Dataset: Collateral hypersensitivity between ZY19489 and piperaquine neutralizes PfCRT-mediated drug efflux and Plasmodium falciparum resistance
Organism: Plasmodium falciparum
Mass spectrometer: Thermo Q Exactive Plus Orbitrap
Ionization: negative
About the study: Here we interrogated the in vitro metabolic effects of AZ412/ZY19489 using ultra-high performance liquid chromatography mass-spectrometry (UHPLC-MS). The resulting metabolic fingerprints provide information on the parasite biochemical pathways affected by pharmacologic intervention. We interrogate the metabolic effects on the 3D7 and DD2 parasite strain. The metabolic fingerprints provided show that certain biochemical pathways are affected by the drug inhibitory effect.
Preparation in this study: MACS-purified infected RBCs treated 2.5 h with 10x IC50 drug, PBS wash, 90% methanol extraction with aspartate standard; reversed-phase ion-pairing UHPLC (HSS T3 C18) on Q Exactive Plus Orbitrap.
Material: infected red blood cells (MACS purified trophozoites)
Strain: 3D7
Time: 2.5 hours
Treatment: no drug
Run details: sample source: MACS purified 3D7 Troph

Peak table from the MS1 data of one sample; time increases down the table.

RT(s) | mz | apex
864 | 158.119 | 1.4e5
864 | 174.981 | 7.6e4
865 | 279.107 | 1.7e5
865 | 260.151 | 1.2e5
866 | 203.057 | 1.4e5
866 | 278.111 | 9.1e4
866 | 156.067 | 7.5e4
867 | 185.082 | 1.0e5
867 | 246.135 | 6.9e4
868 | 189.077 | 1.4e5
868 | 200.130 | 1.1e5
869 | 171.067 | 5.2e5
869 | 601.988 | 4.1e5
870 | 276.989 | 4.3e5
870 | 160.936 | 1.3e5
870 | 165.039 | 5.3e4
871 | 211.098 | 1.0e5
872 | 161.082 | 3.3e5
873 | 303.084 | 6.1e4
873 | 165.039 | 5.3e4
873 | 281.123 | 7.5e4
873 | 664.120 | 5.5e4
875 | 304.080 | 8.7e4
876 | 259.098 | 1.2e5
877 | 189.095 | 2.9e5
877 | 251.112 | 1.5e5
877 | 258.102 | 9.5e4
877 | 188.098 | 7.6e4
877 | 250.116 | 7.1e4
877 | 146.091 | 3.9e5
877 | 261.097 | 8.0e4
879 | 199.062 | 9.6e4
880 | 286.240 | 4.8e5
880 | 196.977 | 1.2e5
880 | 215.177 | 6.8e4
882 | 377.137 | 5.3e4
883 | 415.356 | 2.8e5
883 | 217.004 | 3.5e5
883 | 233.104 | 2.7e5
883 | 305.046 | 1.4e5
883 | 155.002 | 1.1e5
883 | 219.088 | 9.9e4
883 | 158.083 | 9.6e4
884 | 422.089 | 3.5e5
884 | 401.340 | 9.4e4
884 | 272.115 | 1.4e5
884 | 157.051 | 1.1e5
884 | 228.125 | 1.0e5
884 | 303.084 | 8.2e4
885 | 268.120 | 5.1e5
886 | 211.098 | 2.0e5
888 | 182.989 | 1.7e5
889 | 174.940 | 5.2e4
890 | 205.072 | 7.9e4
890 | 133.032 | 5.3e4
891 | 233.159 | 6.6e4
891 | 313.130 | 5.3e4
892 | 198.078 | 3.7e5
893 | 355.262 | 2.1e5
893 | 174.961 | 7.0e4
893 | 172.099 | 2.9e5
893 | 481.086 | 7.7e4
893 | 169.049 | 6.8e4
894 | 203.035 | 9.3e4
894 | 333.112 | 2.1e5
894 | 268.133 | 5.4e4
895 | 151.023 | 9.3e4
895 | 292.178 | 5.9e4
895 | 344.136 | 5.3e4
896 | 208.135 | 3.4e5
896 | 174.961 | 6.3e4
896 | 341.040 | 6.2e4
896 | 217.072 | 4.6e5
897 | 270.136 | 6.1e4
897 | 165.039 | 8.0e4
899 | 262.039 | 3.6e5
899 | 263.035 | 2.5e5
899 | 217.035 | 2.5e5
899 | 244.156 | 1.2e5
899 | 187.062 | 8.3e4
899 | 306.046 | 7.1e4
899 | 175.021 | 6.9e4
899 | 224.057 | 6.6e4
899 | 178.019 | 6.4e4
900 | 121.030 | 5.0e5
900 | 219.028 | 3.6e5
900 | 261.042 | 2.3e5
900 | 304.178 | 8.8e4
900 | 142.021 | 5.3e4
900 | 147.047 | 5.2e4
901 | 220.027 | 1.2e5
901 | 150.024 | 9.1e4
901 | 260.046 | 7.6e4
901 | 202.039 | 6.7e4
901 | 174.025 | 6.5e4
901 | 217.051 | 5.6e4
901 | 219.031 | 6.1e4
902 | 305.046 | 5.3e5
902 | 191.093 | 1.8e5
902 | 169.088 | 1.6e5
902 | 195.027 | 1.5e5
902 | 194.031 | 1.4e5
902 | 151.020 | 1.3e5
902 | 239.035 | 8.8e4
902 | 131.014 | 7.2e4
902 | 220.030 | 5.6e4
903 | 163.062 | 8.7e4
903 | 193.035 | 5.8e4
904 | 333.112 | 2.5e5
904 | 481.086 | 7.5e4
904 | 344.136 | 6.9e4
904 | 323.132 | 5.8e4
904 | 385.188 | 6.8e4
905 | 218.032 | 4.5e5
905 | 238.038 | 1.0e5
905 | 221.024 | 9.8e4
905 | 179.015 | 9.1e4
905 | 495.082 | 8.0e4
905 | 284.115 | 6.5e4
905 | 230.140 | 6.3e4
905 | 184.098 | 5.8e4
905 | 216.039 | 5.8e4
905 | 221.027 | 5.5e4
905 | 129.056 | 1.7e5
905 | 289.167 | 1.6e5
907 | 286.240 | 4.8e5
910 | 264.132 | 4.8e5
910 | 316.125 | 2.2e5
910 | 317.121 | 1.9e5
910 | 341.196 | 5.3e4
910 | 320.063 | 3.4e5
910 | 326.203 | 1.7e5
910 | 287.130 | 1.0e5
910 | 315.128 | 8.0e4
910 | 221.121 | 7.7e4
910 | 185.100 | 7.1e4
910 | 333.193 | 6.3e4
910 | 167.072 | 6.2e4
910 | 204.110 | 5.6e4
911 | 202.114 | 4.8e5
911 | 241.107 | 3.1e5
911 | 246.121 | 3.0e5
911 | 271.121 | 1.6e5
911 | 357.050 | 1.2e5
911 | 286.133 | 9.2e4
911 | 224.130 | 8.7e4
911 | 358.225 | 8.1e4
911 | 217.126 | 7.5e4
911 | 263.135 | 5.9e4
911 | 388.272 | 2.4e5
911 | 263.112 | 9.1e4
911 | 245.121 | 7.9e4
911 | 392.267 | 6.9e4
913 | 159.107 | 1.7e5
913 | 261.097 | 1.1e5
913 | 260.100 | 5.9e4
914 | 214.146 | 1.0e5
914 | 186.078 | 8.2e4
914 | 345.277 | 2.2e5
914 | 284.224 | 8.4e4
914 | 242.213 | 6.8e4
914 | 169.062 | 6.4e4
914 | 165.038 | 5.8e4
915 | 264.138 | 1.5e5
915 | 242.141 | 1.1e5
916 | 231.088 | 1.1e5
916 | 174.961 | 5.8e4
916 | 143.108 | 2.6e5
916 | 455.230 | 1.2e5
916 | 203.093 | 6.8e4
917 | 495.082 | 1.3e5
917 | 367.139 | 5.4e4
917 | 170.119 | 3.6e5
917 | 481.086 | 3.6e5
917 | 385.188 | 3.1e5
917 | 123.625 | 2.6e5
917 | 344.136 | 2.2e5
917 | 323.132 | 2.2e5
917 | 130.945 | 2.0e5
917 | 191.093 | 1.9e5
917 | 198.114 | 1.8e5
917 | 360.131 | 1.1e5
917 | 258.135 | 9.1e4
917 | 243.172 | 8.7e4
917 | 603.263 | 7.3e4
917 | 793.225 | 6.8e4
917 | 401.183 | 6.4e4
917 | 322.136 | 6.3e4
917 | 387.167 | 6.1e4
917 | 163.062 | 5.6e4
918 | 439.160 | 1.2e5
918 | 480.089 | 7.5e4
918 | 443.230 | 5.2e5
918 | 337.148 | 5.8e4
919 | 189.095 | 2.4e5
919 | 259.098 | 1.9e5
919 | 305.198 | 9.9e4
919 | 232.105 | 7.0e4
919 | 235.097 | 6.3e4
919 | 313.184 | 5.7e4
